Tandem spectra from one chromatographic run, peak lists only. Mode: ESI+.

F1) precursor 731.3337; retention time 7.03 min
peak_mz & relative abundance (%) \\
111.0636 & 5 \\
168.0353 & 6 \\
273.8246 & 6 \\
282.9925 & 5 \\
354.3676 & 6 \\
435.2423 & 6 \\
505.0798 & 8 \\
561.1547 & 56 \\
617.2198 & 100 \\
656.6823 & 7 \\
673.2814 & 69 \\
675.1329 & 11 \\

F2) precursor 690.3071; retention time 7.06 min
peak_mz & relative abundance (%) \\
184.0921 & 3 \\
504.4412 & 2 \\
507.4167 & 3 \\
552.4714 & 2 \\
605.4962 & 2 \\
615.5528 & 7 \\
629.3035 & 4 \\
630.4073 & 12 \\
631.3773 & 100 \\
632.3299 & 8 \\
647.4338 & 15 \\
654.1895 & 3 \\
671.7208 & 3 \\
672.5664 & 22 \\
673.4549 & 47 \\
674.3840 & 8 \\
675.1280 & 4 \\
681.8403 & 4 \\

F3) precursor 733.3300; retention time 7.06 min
peak_mz & relative abundance (%) \\
345.7762 & 2 \\
471.1981 & 2 \\
473.4006 & 3 \\
547.3154 & 3 \\
548.4639 & 3 \\
659.6139 & 2 \\
672.4756 & 5 \\
673.5291 & 8 \\
674.4011 & 19 \\
675.2328 & 100 \\
676.1934 & 2 \\
677.2312 & 2 \\
700.0954 & 3 \\
705.5047 & 3 \\
714.2844 & 3 \\
715.4079 & 36 \\
716.4527 & 22 \\
717.1907 & 2 \\

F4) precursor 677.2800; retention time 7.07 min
peak_mz & relative abundance (%) \\
200.9895 & 6 \\
201.9922 & 2 \\
333.0838 & 10 \\
334.0862 & 12 \\
335.0890 & 5 \\
389.1462 & 7 \\
390.1490 & 12 \\
391.1526 & 10 \\
507.0912 & 5 \\
508.0952 & 16 \\
509.0972 & 19 \\
561.1464 & 1 \\
563.1539 & 10 \\
564.1574 & 57 \\
565.1599 & 100 \\
619.2266 & 1 \\
620.2206 & 23 \\
621.2229 & 88 \\

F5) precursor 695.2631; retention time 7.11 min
peak_mz & relative abundance (%) \\
427.1611 & 4 \\
489.1013 & 16 \\
639.2178 & 100 \\
640.2162 & 22 \\

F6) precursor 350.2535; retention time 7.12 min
peak_mz & relative abundance (%) \\
115.0577 & 1 \\
115.0937 & 16 \\
117.0730 & 4 \\
133.1044 & 6 \\
135.0838 & 3 \\
143.0888 & 17 \\
144.1204 & 2 \\
171.1200 & 100 \\
218.1572 & 8 \\
235.2058 & 1 \\
333.2791 & 1 \\
350.2544 & 10 \\

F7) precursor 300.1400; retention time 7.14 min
peak_mz & relative abundance (%) \\
168.0756 & 17 \\
171.0454 & 13 \\
210.1882 & 7 \\
223.0558 & 8 \\
228.1335 & 16 \\
229.2177 & 5 \\
232.1007 & 6 \\
240.9968 & 12 \\
242.0792 & 11 \\
245.2523 & 5 \\
253.1674 & 7 \\
254.3016 & 24 \\
255.9271 & 6 \\
258.2888 & 14 \\
264.1586 & 15 \\
281.3206 & 24 \\
282.2609 & 100 \\
283.2164 & 40 \\

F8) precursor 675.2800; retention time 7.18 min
peak_mz & relative abundance (%) \\
184.0733 & 9 \\
200.9892 & 4 \\
239.0458 & 2 \\
331.0848 & 2 \\
332.0883 & 1 \\
333.0828 & 15 \\
351.0912 & 2 \\
388.1516 & 2 \\
389.1461 & 19 \\
506.0964 & 2 \\
507.0924 & 23 \\
561.1567 & 1 \\
562.1608 & 8 \\
563.1548 & 100 \\
593.3390 & 4 \\
618.2238 & 3 \\
619.2180 & 70 \\
675.2799 & 19 \\

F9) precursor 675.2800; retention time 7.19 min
peak_mz & relative abundance (%) \\
184.0320 & 1 \\
389.1928 & 1 \\
563.1230 & 7 \\
615.3698 & 1 \\
617.3896 & 1 \\
618.4365 & 8 \\
619.1798 & 100 \\
620.1613 & 2 \\
657.4955 & 1 \\
666.9827 & 2 \\

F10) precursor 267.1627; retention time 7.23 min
peak_mz & relative abundance (%) \\
95.0343 & 8 \\
97.0733 & 7 \\
109.0812 & 9 \\
123.1130 & 13 \\
129.0510 & 11 \\
130.1564 & 6 \\
141.0878 & 7 \\
151.1416 & 7 \\
169.1537 & 18 \\
176.0525 & 24 \\
177.0552 & 14 \\
207.0395 & 10 \\
209.1238 & 11 \\
211.1426 & 8 \\
231.1441 & 14 \\
239.2331 & 6 \\
249.1415 & 100 \\
267.1617 & 41 \\

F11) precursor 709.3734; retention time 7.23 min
peak_mz & relative abundance (%) \\
104.1072 & 2 \\
184.0733 & 100 \\
185.0766 & 10 \\
245.0922 & 3 \\
281.0930 & 5 \\
310.1213 & 4 \\
366.1821 & 12 \\
406.8208 & 2 \\
409.1942 & 3 \\
575.7833 & 2 \\
593.3420 & 5 \\
597.1147 & 7 \\
610.2694 & 4 \\
651.2983 & 3 \\
653.1780 & 7 \\
666.3295 & 3 \\
691.4374 & 3 \\
692.4325 & 4 \\

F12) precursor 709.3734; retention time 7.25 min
peak_mz & relative abundance (%) \\
184.0634 & 20 \\
409.2244 & 22 \\
624.7719 & 18 \\
637.5201 & 6 \\
649.2172 & 28 \\
650.1899 & 6 \\
651.2297 & 41 \\
652.2457 & 10 \\
653.1418 & 60 \\
654.1726 & 8 \\
665.5572 & 17 \\
666.2914 & 81 \\
667.0787 & 6 \\
672.9095 & 15 \\
691.3151 & 100 \\
692.3382 & 79 \\
693.1063 & 7 \\
700.4918 & 6 \\

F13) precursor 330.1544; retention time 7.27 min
peak_mz & relative abundance (%) \\
120.1305 & 15 \\
145.1814 & 13 \\
185.9955 & 70 \\
207.1131 & 20 \\
256.2468 & 20 \\
258.1610 & 13 \\
268.2832 & 61 \\
269.2073 & 63 \\
270.2613 & 93 \\
271.1995 & 100 \\
272.2420 & 17 \\
274.1194 & 19 \\
287.2593 & 10 \\
288.0860 & 10 \\
289.1741 & 37 \\
311.3344 & 39 \\
312.2396 & 79 \\
313.1407 & 31 \\

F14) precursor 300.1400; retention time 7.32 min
peak_mz & relative abundance (%) \\
178.1741 & 16 \\
179.1658 & 9 \\
180.0871 & 9 \\
194.1678 & 3 \\
200.1011 & 6 \\
215.2071 & 8 \\
228.0692 & 5 \\
232.0034 & 4 \\
239.9073 & 42 \\
242.3073 & 9 \\
243.1492 & 5 \\
258.8100 & 29 \\
265.2692 & 6 \\
267.2688 & 7 \\
268.2647 & 24 \\
282.2234 & 100 \\
283.3020 & 77 \\
284.3482 & 13 \\

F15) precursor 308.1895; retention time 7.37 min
peak_mz & relative abundance (%) \\
102.0266 & 12 \\
129.0235 & 47 \\
143.0039 & 2 \\
144.1095 & 5 \\
159.0499 & 1 \\
168.1841 & 1 \\
171.0562 & 66 \\
176.0652 & 97 \\
189.1670 & 1 \\
218.0709 & 73 \\
231.1127 & 1 \\
267.1269 & 100 \\
272.2021 & 2 \\
273.2348 & 5 \\
285.1417 & 10 \\
289.2608 & 4 \\
290.1927 & 23 \\
291.2832 & 12 \\

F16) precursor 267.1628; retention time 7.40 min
peak_mz & relative abundance (%) \\
95.1227 & 13 \\
97.1160 & 8 \\
109.1293 & 17 \\
123.1141 & 15 \\
129.0568 & 6 \\
130.1086 & 7 \\
137.0652 & 18 \\
163.1543 & 5 \\
169.1103 & 18 \\
176.2252 & 7 \\
177.1537 & 20 \\
207.2145 & 13 \\
211.1183 & 11 \\
225.1326 & 9 \\
235.2430 & 18 \\
239.2994 & 6 \\
249.2431 & 100 \\
250.2032 & 9 \\

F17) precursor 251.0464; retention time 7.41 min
peak_mz & relative abundance (%) \\
99.1140 & 7 \\
109.1264 & 11 \\
111.1102 & 5 \\
123.0319 & 16 \\
125.1492 & 11 \\
133.1659 & 6 \\
135.0485 & 9 \\
137.1379 & 18 \\
175.0854 & 20 \\
177.1331 & 5 \\
190.9768 & 17 \\
193.1794 & 11 \\
205.0768 & 16 \\
210.0122 & 4 \\
215.2453 & 19 \\
223.1883 & 5 \\
232.2085 & 28 \\
233.1903 & 100 \\

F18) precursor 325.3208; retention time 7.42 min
peak_mz & relative abundance (%) \\
95.1242 & 2 \\
114.9841 & 2 \\
142.1528 & 1 \\
147.1001 & 2 \\
167.2191 & 1 \\
241.1165 & 1 \\
255.1066 & 1 \\
265.1938 & 6 \\
267.1479 & 100 \\
268.1591 & 2 \\
280.3345 & 3 \\
282.3036 & 3 \\
285.0162 & 7 \\
289.3096 & 4 \\
293.2084 & 5 \\
297.1043 & 2 \\
307.2096 & 28 \\
308.2926 & 6 \\

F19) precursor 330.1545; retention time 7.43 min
peak_mz & relative abundance (%) \\
101.0536 & 20 \\
145.1520 & 19 \\
185.9929 & 100 \\
207.1361 & 25 \\
238.2062 & 11 \\
254.2028 & 11 \\
255.2331 & 11 \\
256.1971 & 16 \\
268.2501 & 72 \\
269.2006 & 56 \\
270.1678 & 88 \\
271.1341 & 63 \\
272.1863 & 21 \\
274.1537 & 16 \\
289.1861 & 24 \\
311.2318 & 40 \\
312.2118 & 68 \\
313.2044 & 42 \\

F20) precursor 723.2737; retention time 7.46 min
peak_mz & relative abundance (%) \\
245.0350 & 2 \\
310.9452 & 3 \\
366.9911 & 23 \\
423.0499 & 8 \\
437.1150 & 20 \\
611.1244 & 5 \\
667.1685 & 100 \\
705.4323 & 2 \\
706.4390 & 1 \\

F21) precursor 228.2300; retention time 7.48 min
peak_mz & relative abundance (%) \\
88.0948 & 53 \\
95.1114 & 4 \\
97.0796 & 7 \\
100.1091 & 9 \\
102.0607 & 51 \\
109.1485 & 3 \\
114.1314 & 5 \\
130.1135 & 7 \\
144.1753 & 8 \\
158.1711 & 5 \\
167.9428 & 3 \\
172.1382 & 6 \\
175.0990 & 44 \\
182.1909 & 6 \\
186.1438 & 9 \\
193.0911 & 100 \\
210.2699 & 21 \\
211.1969 & 100 \\

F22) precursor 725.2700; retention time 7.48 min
peak_mz & relative abundance (%) \\
189.0311 & 8 \\
245.0938 & 19 \\
250.9815 & 3 \\
311.0003 & 7 \\
312.0037 & 4 \\
312.9973 & 31 \\
367.0628 & 18 \\
368.0664 & 15 \\
369.0600 & 100 \\
383.0754 & 10 \\
425.1224 & 5 \\
437.1409 & 8 \\
438.1445 & 12 \\
439.1383 & 63 \\
613.1466 & 6 \\
668.2144 & 2 \\
669.2100 & 10 \\
725.2714 & 5 \\

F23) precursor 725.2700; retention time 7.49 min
peak_mz & relative abundance (%) \\
188.9883 & 1 \\
245.1472 & 2 \\
312.9951 & 2 \\
367.0563 & 3 \\
368.1459 & 4 \\
369.0594 & 22 \\
424.1213 & 2 \\
425.1251 & 8 \\
437.1310 & 2 \\
438.1827 & 3 \\
439.1578 & 21 \\
612.2457 & 1 \\
613.1995 & 5 \\
667.3466 & 4 \\
668.2790 & 21 \\
669.2334 & 100 \\
707.5059 & 1 \\

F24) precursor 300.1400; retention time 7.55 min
peak_mz & relative abundance (%) \\
90.0834 & 42 \\
168.0918 & 11 \\
200.2053 & 4 \\
211.2248 & 3 \\
229.0689 & 3 \\
240.0654 & 32 \\
241.0644 & 12 \\
243.2470 & 4 \\
254.2902 & 56 \\
254.9493 & 3 \\
259.1212 & 7 \\
265.2772 & 8 \\
268.2773 & 19 \\
270.0463 & 7 \\
272.1016 & 8 \\
282.1930 & 80 \\
283.1342 & 100 \\
284.2527 & 3 \\

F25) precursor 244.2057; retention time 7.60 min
peak_mz & relative abundance (%) \\
113.0520 & 6 \\
134.0801 & 4 \\
141.0014 & 4 \\
159.1004 & 6 \\
160.0855 & 8 \\
164.2018 & 4 \\
167.1396 & 11 \\
169.9295 & 8 \\
183.9383 & 23 \\
186.1295 & 23 \\
188.1178 & 17 \\
198.2197 & 19 \\
202.1485 & 9 \\
203.0582 & 4 \\
208.2003 & 15 \\
209.0625 & 12 \\
226.2366 & 100 \\
227.1001 & 87 \\

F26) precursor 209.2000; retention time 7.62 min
peak_mz & relative abundance (%) \\
123.0932 & 2 \\
133.1296 & 1 \\
135.1296 & 2 \\
148.9740 & 86 \\
151.1873 & 1 \\
152.1067 & 2 \\
165.0096 & 2 \\
166.9119 & 53 \\
168.8722 & 3 \\
171.1177 & 2 \\
177.2237 & 1 \\
191.0932 & 100 \\
192.0810 & 9 \\

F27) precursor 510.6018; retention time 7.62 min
peak_mz & relative abundance (%) \\
133.0842 & 5 \\
134.0904 & 5 \\
136.1060 & 2 \\
150.0854 & 3 \\
162.1107 & 9 \\
163.1169 & 49 \\
164.1231 & 32 \\
190.0834 & 2 \\
191.0898 & 41 \\
191.1117 & 2 \\
192.0957 & 100 \\
192.1172 & 2 \\
192.1220 & 2 \\
193.1018 & 36 \\
209.1226 & 3 \\
210.1287 & 76 \\
211.1329 & 3 \\
510.6030 & 2 \\

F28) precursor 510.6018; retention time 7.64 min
peak_mz & relative abundance (%) \\
133.0086 & 2 \\
150.0136 & 3 \\
162.0896 & 4 \\
163.0866 & 13 \\
164.1743 & 3 \\
191.0432 & 17 \\
192.0598 & 37 \\
193.0805 & 13 \\
209.1015 & 6 \\
210.0480 & 100 \\
211.1053 & 5 \\
390.4567 & 2 \\
464.5281 & 38 \\
465.2439 & 2 \\
490.5657 & 4 \\
491.5475 & 40 \\
492.5113 & 61 \\
493.4173 & 5 \\

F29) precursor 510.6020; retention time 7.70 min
peak_mz & relative abundance (%) \\
133.0842 & 6 \\
134.0904 & 5 \\
150.0854 & 3 \\
162.1107 & 9 \\
163.1169 & 52 \\
164.1231 & 32 \\
190.0835 & 2 \\
191.0897 & 40 \\
191.1115 & 2 \\
192.0957 & 100 \\
192.1167 & 2 \\
192.1219 & 2 \\
193.1018 & 36 \\
209.1225 & 3 \\
210.1287 & 75 \\
211.1331 & 3 \\
255.2322 & 25 \\
510.6028 & 2 \\

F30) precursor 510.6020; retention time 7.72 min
peak_mz & relative abundance (%) \\
133.0520 & 2 \\
149.0330 & 1 \\
150.0676 & 3 \\
162.1486 & 4 \\
163.1148 & 13 \\
164.1080 & 4 \\
191.0785 & 17 \\
192.0726 & 37 \\
193.0666 & 14 \\
210.0904 & 100 \\
211.0621 & 6 \\
255.2130 & 9 \\
390.4724 & 2 \\
462.5115 & 3 \\
464.5678 & 37 \\
490.6508 & 5 \\
492.6891 & 78 \\
493.3689 & 41 \\

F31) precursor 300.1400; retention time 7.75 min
peak_mz & relative abundance (%) \\
120.1287 & 12 \\
133.0363 & 9 \\
137.0075 & 13 \\
200.2123 & 22 \\
215.2097 & 8 \\
241.0816 & 31 \\
241.9775 & 8 \\
254.3010 & 12 \\
257.1903 & 11 \\
258.1097 & 20 \\
259.0058 & 22 \\
263.8111 & 14 \\
265.2679 & 10 \\
268.3159 & 43 \\
269.2640 & 30 \\
271.2796 & 12 \\
282.2624 & 100 \\
283.1641 & 65 \\

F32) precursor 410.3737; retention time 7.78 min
peak_mz & relative abundance (%) \\
109.1049 & 4 \\
125.0692 & 7 \\
142.1025 & 6 \\
151.1758 & 3 \\
165.0870 & 3 \\
192.2109 & 3 \\
207.0982 & 3 \\
283.2458 & 3 \\
348.1928 & 2 \\
350.2889 & 18 \\
352.3200 & 100 \\
366.3404 & 39 \\
367.3654 & 24 \\
369.0758 & 10 \\
374.2953 & 16 \\
375.3299 & 3 \\
392.2227 & 58 \\
393.2382 & 77 \\

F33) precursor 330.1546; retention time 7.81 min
peak_mz & relative abundance (%) \\
137.0323 & 22 \\
145.0589 & 51 \\
180.1633 & 26 \\
186.0991 & 100 \\
207.2051 & 36 \\
232.0347 & 36 \\
238.2664 & 20 \\
246.1673 & 22 \\
258.1810 & 26 \\
260.1972 & 46 \\
268.2090 & 57 \\
269.2386 & 41 \\
270.2049 & 98 \\
272.1412 & 28 \\
274.1886 & 100 \\
311.1920 & 56 \\
312.2501 & 97 \\
313.2527 & 70 \\

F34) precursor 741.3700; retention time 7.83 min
peak_mz & relative abundance (%) \\
337.0849 & 10 \\
351.0886 & 10 \\
495.3480 & 1 \\
511.2314 & 4 \\
525.2567 & 14 \\
650.3454 & 6 \\
651.2932 & 100 \\
654.3748 & 3 \\
659.3066 & 60 \\
660.3015 & 4 \\
681.3974 & 2 \\
682.3869 & 1 \\
683.4458 & 1 \\
700.2470 & 5 \\
723.5597 & 2 \\

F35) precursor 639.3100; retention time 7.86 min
peak_mz & relative abundance (%) \\
147.1169 & 1 \\
337.0237 & 3 \\
338.0274 & 3 \\
339.0288 & 2 \\
393.0865 & 5 \\
394.0900 & 9 \\
395.0919 & 7 \\
470.1216 & 2 \\
471.1238 & 3 \\
525.1798 & 3 \\
526.1843 & 16 \\
527.1868 & 31 \\
581.2466 & 2 \\
582.2463 & 26 \\
583.2491 & 100 \\
639.3121 & 14 \\

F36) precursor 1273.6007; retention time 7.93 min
peak_mz & relative abundance (%) \\
99.9836 & 6 \\
107.9186 & 5 \\
151.8696 & 6 \\
164.2136 & 5 \\
269.2365 & 5 \\
337.0217 & 5 \\
393.0875 & 9 \\
489.5572 & 6 \\
525.1846 & 21 \\
526.1838 & 7 \\
581.2428 & 100 \\
637.3096 & 22 \\
659.3117 & 7 \\
911.7855 & 7 \\
960.8152 & 6 \\
1102.4769 & 8 \\
1102.7701 & 7 \\
1247.9218 & 6 \\

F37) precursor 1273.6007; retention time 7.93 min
peak_mz & relative abundance (%) \\
469.0873 & 2 \\
525.1606 & 13 \\
581.2047 & 41 \\
637.2586 & 100 \\
638.0007 & 2 \\

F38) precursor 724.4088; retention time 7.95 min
peak_mz & relative abundance (%) \\
233.0746 & 7 \\
438.3495 & 11 \\
463.9365 & 8 \\
516.0270 & 7 \\
533.5286 & 7 \\
563.2513 & 9 \\
637.3885 & 25 \\
638.3618 & 100 \\
656.4514 & 10 \\
665.4380 & 13 \\
666.6180 & 15 \\
668.3364 & 12 \\
675.5970 & 10 \\
679.5686 & 16 \\
690.5755 & 20 \\
705.9147 & 28 \\
706.6726 & 20 \\
707.3269 & 15 \\

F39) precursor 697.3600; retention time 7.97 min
peak_mz & relative abundance (%) \\
565.0216 & 1 \\
573.5045 & 2 \\
637.2800 & 100 \\
638.3561 & 10 \\
659.2820 & 29 \\
660.2701 & 9 \\
660.9660 & 1 \\
667.4888 & 1 \\
679.3763 & 2 \\
688.2308 & 11 \\
688.8898 & 5 \\

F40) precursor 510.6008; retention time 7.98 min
peak_mz & relative abundance (%) \\
133.0842 & 6 \\
134.0905 & 5 \\
150.0854 & 3 \\
162.1108 & 10 \\
163.1170 & 50 \\
164.1232 & 34 \\
184.0737 & 5 \\
190.0837 & 2 \\
191.0898 & 41 \\
191.1117 & 2 \\
192.0958 & 100 \\
192.1174 & 2 \\
192.1220 & 2 \\
193.1018 & 37 \\
209.1228 & 4 \\
210.1288 & 75 \\
211.1336 & 3 \\
510.6039 & 2 \\

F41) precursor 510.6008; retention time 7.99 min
peak_mz & relative abundance (%) \\
134.0787 & 2 \\
149.0774 & 2 \\
150.0410 & 3 \\
162.1190 & 4 \\
163.1052 & 13 \\
164.0749 & 4 \\
184.0573 & 4 \\
191.0987 & 18 \\
192.0700 & 39 \\
193.0681 & 15 \\
210.0872 & 100 \\
211.0642 & 7 \\
389.4655 & 2 \\
464.5455 & 36 \\
490.5719 & 4 \\
491.5782 & 42 \\
492.5351 & 63 \\
493.5493 & 2 \\

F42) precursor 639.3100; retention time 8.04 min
peak_mz & relative abundance (%) \\
337.0245 & 3 \\
338.0274 & 3 \\
339.0296 & 3 \\
393.0865 & 5 \\
394.0900 & 9 \\
395.0920 & 7 \\
470.1225 & 2 \\
471.1238 & 3 \\
525.1807 & 2 \\
526.1841 & 15 \\
527.1869 & 30 \\
582.2463 & 21 \\
583.2493 & 100 \\
639.3120 & 15 \\

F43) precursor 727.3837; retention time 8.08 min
peak_mz & relative abundance (%) \\
181.0262 & 5 \\
245.0942 & 3 \\
283.1088 & 5 \\
313.1197 & 12 \\
314.1236 & 2 \\
339.1711 & 2 \\
369.1826 & 57 \\
370.1862 & 13 \\
383.1980 & 2 \\
557.2070 & 30 \\
558.2090 & 10 \\
613.2690 & 100 \\
614.2728 & 42 \\
615.2788 & 5 \\
669.3316 & 100 \\
670.3363 & 48 \\
671.3398 & 6 \\
727.3820 & 3 \\

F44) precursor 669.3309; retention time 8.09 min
peak_mz & relative abundance (%) \\
181.0263 & 17 \\
189.0314 & 3 \\
227.0473 & 3 \\
245.0942 & 7 \\
283.1098 & 12 \\
313.1204 & 29 \\
314.1242 & 2 \\
339.1728 & 3 \\
353.1886 & 3 \\
369.1830 & 100 \\
370.1863 & 8 \\
383.1987 & 4 \\
501.1444 & 4 \\
557.2076 & 54 \\
558.2102 & 6 \\
613.2699 & 91 \\
614.2740 & 13 \\
669.3324 & 43 \\

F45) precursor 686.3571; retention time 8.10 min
peak_mz & relative abundance (%) \\
181.0251 & 7 \\
189.0328 & 8 \\
226.0618 & 9 \\
230.0936 & 22 \\
241.0611 & 10 \\
245.0931 & 21 \\
258.8806 & 5 \\
259.0654 & 5 \\
313.1175 & 9 \\
369.1824 & 27 \\
386.2087 & 100 \\
401.2092 & 60 \\
413.0371 & 5 \\
457.1537 & 9 \\
557.2025 & 18 \\
613.2676 & 44 \\
669.3304 & 22 \\
670.5804 & 5 \\

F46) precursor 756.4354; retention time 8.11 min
peak_mz & relative abundance (%) \\
93.8832 & 4 \\
174.8017 & 4 \\
199.1654 & 4 \\
215.9273 & 4 \\
239.9695 & 3 \\
313.1158 & 7 \\
336.1719 & 4 \\
369.1818 & 38 \\
447.7413 & 4 \\
466.9081 & 5 \\
525.1453 & 5 \\
557.2095 & 16 \\
558.2076 & 4 \\
613.2693 & 88 \\
614.2736 & 12 \\
635.7198 & 4 \\
669.3317 & 100 \\
670.3348 & 17 \\

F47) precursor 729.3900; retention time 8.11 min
peak_mz & relative abundance (%) \\
245.0941 & 4 \\
344.3075 & 5 \\
369.1823 & 29 \\
370.1861 & 29 \\
371.1883 & 12 \\
447.0838 & 5 \\
525.1676 & 9 \\
553.2962 & 4 \\
557.0361 & 4 \\
557.1964 & 16 \\
558.2103 & 14 \\
559.2025 & 7 \\
613.2679 & 23 \\
614.2720 & 82 \\
615.2755 & 47 \\
669.3331 & 20 \\
670.3347 & 100 \\
671.3390 & 75 \\

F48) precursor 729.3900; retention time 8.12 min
peak_mz & relative abundance (%) \\
669.4298 & 20 \\
670.3763 & 100 \\
671.3241 & 24 \\

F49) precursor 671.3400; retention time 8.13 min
peak_mz & relative abundance (%) \\
181.0262 & 20 \\
182.0296 & 5 \\
245.0939 & 6 \\
283.1096 & 9 \\
284.1128 & 7 \\
313.1202 & 19 \\
314.1238 & 20 \\
315.1260 & 9 \\
369.1828 & 50 \\
370.1863 & 75 \\
371.1886 & 45 \\
557.2075 & 8 \\
558.2103 & 38 \\
559.2125 & 47 \\
613.2688 & 6 \\
614.2726 & 60 \\
615.2761 & 100 \\
671.3392 & 57 \\

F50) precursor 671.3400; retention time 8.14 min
peak_mz & relative abundance (%) \\
369.2631 & 4 \\
370.2164 & 5 \\
371.2033 & 1 \\
557.2710 & 2 \\
558.2376 & 6 \\
559.2272 & 2 \\
613.7218 & 23 \\
614.4348 & 100 \\
615.2446 & 27 \\

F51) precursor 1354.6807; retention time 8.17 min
peak_mz & relative abundance (%) \\
369.1228 & 4 \\
429.2468 & 2 \\
669.1812 & 100 \\
686.2968 & 10 \\
692.4384 & 4 \\
1020.6074 & 4 \\
1147.3066 & 6 \\
1278.6986 & 4 \\
1335.8467 & 16 \\

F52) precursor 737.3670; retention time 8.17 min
peak_mz & relative abundance (%) \\
181.0261 & 8 \\
189.0318 & 1 \\
227.0467 & 1 \\
245.0939 & 5 \\
283.1095 & 6 \\
295.1071 & 1 \\
313.1201 & 17 \\
327.1360 & 1 \\
339.1721 & 2 \\
353.1891 & 2 \\
369.1827 & 71 \\
383.1974 & 2 \\
501.1412 & 2 \\
557.2068 & 42 \\
613.2691 & 100 \\
669.3317 & 71 \\

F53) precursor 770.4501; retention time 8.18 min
peak_mz & relative abundance (%) \\
669.2683 & 100 \\
670.3665 & 3 \\
671.4348 & 2 \\
753.4814 & 2 \\

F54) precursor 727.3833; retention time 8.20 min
peak_mz & relative abundance (%) \\
166.0068 & 4 \\
171.1803 & 4 \\
204.8181 & 3 \\
217.0580 & 4 \\
312.8187 & 4 \\
313.1177 & 5 \\
369.1835 & 31 \\
447.2682 & 4 \\
501.1300 & 5 \\
557.1992 & 20 \\
613.2689 & 72 \\
669.3308 & 100 \\

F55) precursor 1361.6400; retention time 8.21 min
peak_mz & relative abundance (%) \\
125.0252 & 5 \\
242.1222 & 6 \\
307.0123 & 5 \\
377.8984 & 5 \\
380.6781 & 5 \\
472.9714 & 5 \\
558.9720 & 5 \\
614.2704 & 6 \\
691.3130 & 67 \\
692.3176 & 100 \\
693.3203 & 69 \\
871.5421 & 5 \\
942.9177 & 5 \\
974.6000 & 5 \\
993.1187 & 7 \\
993.4466 & 6 \\
1246.0905 & 5 \\
1262.3264 & 5 \\

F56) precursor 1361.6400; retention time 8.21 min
peak_mz & relative abundance (%) \\
691.4030 & 66 \\
692.3604 & 100 \\
693.3289 & 63 \\

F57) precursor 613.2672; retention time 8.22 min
peak_mz & relative abundance (%) \\
175.0160 & 5 \\
181.0264 & 47 \\
189.0315 & 13 \\
227.0475 & 12 \\
241.0630 & 5 \\
245.0944 & 13 \\
257.0579 & 6 \\
283.1100 & 25 \\
297.1258 & 6 \\
313.1205 & 100 \\
314.1242 & 15 \\
327.1364 & 6 \\
369.1832 & 97 \\
370.1866 & 19 \\
501.1450 & 11 \\
557.2082 & 62 \\
558.2108 & 18 \\
613.2706 & 29 \\

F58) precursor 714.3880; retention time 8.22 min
peak_mz & relative abundance (%) \\
181.0260 & 4 \\
245.0938 & 2 \\
283.1091 & 4 \\
313.1200 & 9 \\
339.1721 & 2 \\
353.1875 & 2 \\
369.1826 & 51 \\
383.1981 & 2 \\
501.1424 & 1 \\
557.2067 & 30 \\
613.2689 & 98 \\
614.2859 & 1 \\
669.3315 & 100 \\
670.3430 & 2 \\

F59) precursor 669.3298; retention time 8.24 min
peak_mz & relative abundance (%) \\
181.0261 & 17 \\
189.0312 & 3 \\
227.0470 & 3 \\
241.0623 & 1 \\
245.0939 & 8 \\
257.0574 & 1 \\
283.1094 & 12 \\
297.1255 & 1 \\
313.1200 & 29 \\
327.1357 & 1 \\
339.1718 & 3 \\
353.1880 & 3 \\
369.1827 & 100 \\
383.1979 & 4 \\
501.1440 & 4 \\
557.2069 & 54 \\
613.2691 & 100 \\
669.3317 & 46 \\

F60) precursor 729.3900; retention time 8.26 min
peak_mz & relative abundance (%) \\
669.3891 & 18 \\
670.3949 & 100 \\
671.3903 & 36 \\

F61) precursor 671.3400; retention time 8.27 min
peak_mz & relative abundance (%) \\
181.0260 & 23 \\
182.0296 & 6 \\
245.0939 & 9 \\
283.1093 & 10 \\
284.1129 & 9 \\
313.1198 & 23 \\
314.1235 & 22 \\
315.1256 & 9 \\
369.1825 & 60 \\
370.1858 & 86 \\
371.1883 & 40 \\
557.2081 & 9 \\
558.2098 & 46 \\
559.2120 & 46 \\
613.2672 & 9 \\
614.2722 & 74 \\
615.2755 & 100 \\
671.3384 & 55 \\

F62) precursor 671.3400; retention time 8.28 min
peak_mz & relative abundance (%) \\
369.2157 & 5 \\
370.1828 & 6 \\
371.2177 & 2 \\
557.1785 & 2 \\
558.2043 & 7 \\
559.2127 & 4 \\
613.5506 & 17 \\
614.3678 & 100 \\
615.2160 & 71 \\

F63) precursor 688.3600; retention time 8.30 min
peak_mz & relative abundance (%) \\
153.9837 & 37 \\
184.0734 & 100 \\
292.1384 & 36 \\
373.7157 & 38 \\
452.4818 & 41 \\
532.2154 & 38 \\
557.1901 & 62 \\
651.8002 & 39 \\

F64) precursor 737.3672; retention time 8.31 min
peak_mz & relative abundance (%) \\
181.0259 & 6 \\
227.0448 & 1 \\
245.0936 & 3 \\
283.1092 & 4 \\
313.1198 & 15 \\
339.1728 & 2 \\
353.1889 & 2 \\
369.1823 & 61 \\
383.1967 & 2 \\
501.1430 & 2 \\
557.2065 & 34 \\
613.2683 & 100 \\
669.3309 & 81 \\

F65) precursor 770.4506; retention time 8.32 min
peak_mz & relative abundance (%) \\
451.4186 & 1 \\
552.2552 & 5 \\
610.3435 & 9 \\
652.3781 & 1 \\
669.3469 & 100 \\
670.4694 & 2 \\
671.4997 & 2 \\
684.9231 & 2 \\
686.4615 & 2 \\
694.3510 & 1 \\
695.5632 & 2 \\
710.3784 & 3 \\
711.3005 & 2 \\
712.5009 & 1 \\
727.7303 & 2 \\
734.3932 & 2 \\
738.4095 & 2 \\
753.7139 & 2 \\

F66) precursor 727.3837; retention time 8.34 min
peak_mz & relative abundance (%) \\
113.9040 & 5 \\
132.8925 & 6 \\
224.1230 & 7 \\
227.2811 & 5 \\
230.2407 & 5 \\
259.9775 & 5 \\
271.9794 & 6 \\
369.1822 & 31 \\
382.1731 & 6 \\
478.0064 & 6 \\
498.6703 & 6 \\
525.2094 & 6 \\
542.5813 & 5 \\
607.6287 & 5 \\
613.2682 & 81 \\
662.9057 & 7 \\
665.0101 & 5 \\
669.3305 & 100 \\

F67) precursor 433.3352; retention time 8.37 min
peak_mz & relative abundance (%) \\
133.0842 & 3 \\
133.1083 & 3 \\
134.0905 & 4 \\
136.1060 & 4 \\
162.1107 & 20 \\
163.0950 & 4 \\
163.1168 & 67 \\
164.1008 & 5 \\
190.1057 & 4 \\
191.1119 & 9 \\
192.0959 & 4 \\
204.0991 & 6 \\
205.1053 & 100 \\
206.1113 & 94 \\
223.1381 & 64 \\
372.3094 & 6 \\
373.3152 & 24 \\
415.3297 & 3 \\

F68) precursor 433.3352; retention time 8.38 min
peak_mz & relative abundance (%) \\
133.1052 & 1 \\
163.1426 & 2 \\
166.1506 & 1 \\
204.1408 & 2 \\
205.1432 & 15 \\
206.1433 & 12 \\
223.1408 & 100 \\
372.3351 & 5 \\
373.2977 & 17 \\
400.3668 & 22 \\
401.3030 & 62 \\
414.3475 & 10 \\
415.3472 & 17 \\

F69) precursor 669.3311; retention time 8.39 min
peak_mz & relative abundance (%) \\
181.0261 & 17 \\
189.0313 & 3 \\
227.0470 & 3 \\
231.0783 & 1 \\
245.0941 & 7 \\
283.1094 & 11 \\
295.1095 & 1 \\
297.1257 & 1 \\
313.1201 & 28 \\
327.1355 & 1 \\
339.1718 & 3 \\
353.1882 & 3 \\
369.1827 & 100 \\
383.1983 & 3 \\
501.1446 & 4 \\
557.2069 & 52 \\
613.2690 & 93 \\
669.3317 & 43 \\

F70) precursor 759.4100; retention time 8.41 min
peak_mz & relative abundance (%) \\
189.0313 & 2 \\
241.0624 & 7 \\
245.0939 & 12 \\
297.1248 & 1 \\
301.1564 & 3 \\
315.1365 & 1 \\
345.1464 & 1 \\
371.1981 & 6 \\
401.2088 & 100 \\
402.2122 & 16 \\
645.2960 & 2 \\
701.3586 & 32 \\
702.3622 & 9 \\

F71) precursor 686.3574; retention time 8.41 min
peak_mz & relative abundance (%) \\
108.0025 & 57 \\
111.8726 & 58 \\
184.0731 & 100 \\
225.0139 & 62 \\
279.9826 & 68 \\
374.2748 & 85 \\
406.8946 & 62 \\
451.4654 & 60 \\
541.9721 & 68 \\
656.3585 & 63 \\

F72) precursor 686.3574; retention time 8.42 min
peak_mz & relative abundance (%) \\
184.1351 & 1 \\
385.4590 & 1 \\
386.2890 & 2 \\
468.2921 & 3 \\
503.5142 & 1 \\
570.3578 & 1 \\
571.4312 & 5 \\
609.9853 & 2 \\
626.7809 & 3 \\
627.5464 & 8 \\
628.3182 & 3 \\
668.3730 & 5 \\
669.3649 & 100 \\
669.9901 & 4 \\
678.8460 & 5 \\

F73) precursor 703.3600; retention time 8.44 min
peak_mz & relative abundance (%) \\
101.0596 & 2 \\
189.0311 & 22 \\
190.0346 & 7 \\
241.0626 & 27 \\
242.0660 & 15 \\
243.0677 & 3 \\
245.0938 & 47 \\
246.0970 & 26 \\
247.0993 & 6 \\
301.1562 & 3 \\
302.1597 & 2 \\
345.1454 & 2 \\
346.1499 & 2 \\
371.1984 & 2 \\
372.2018 & 2 \\
401.2089 & 67 \\
402.2121 & 100 \\
403.2146 & 42 \\

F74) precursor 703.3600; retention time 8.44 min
peak_mz & relative abundance (%) \\
189.1335 & 4 \\
190.1227 & 1 \\
241.1503 & 4 \\
242.1564 & 2 \\
245.1478 & 6 \\
246.1619 & 3 \\
371.2341 & 3 \\
372.2211 & 4 \\
402.2402 & 100 \\
403.0643 & 20 \\
645.3437 & 2 \\
646.3358 & 12 \\
647.3218 & 3 \\

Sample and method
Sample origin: Homo sapiens
Instrument: LTQ Velos ETD
Preparation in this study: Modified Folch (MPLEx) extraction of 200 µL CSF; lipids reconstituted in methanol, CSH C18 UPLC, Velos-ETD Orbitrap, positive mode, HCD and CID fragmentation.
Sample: clinical group: reference population (no known metabolic disease); material: cerebrospinal fluid; method: lipidomics LC-MS/MS positive mode
Title: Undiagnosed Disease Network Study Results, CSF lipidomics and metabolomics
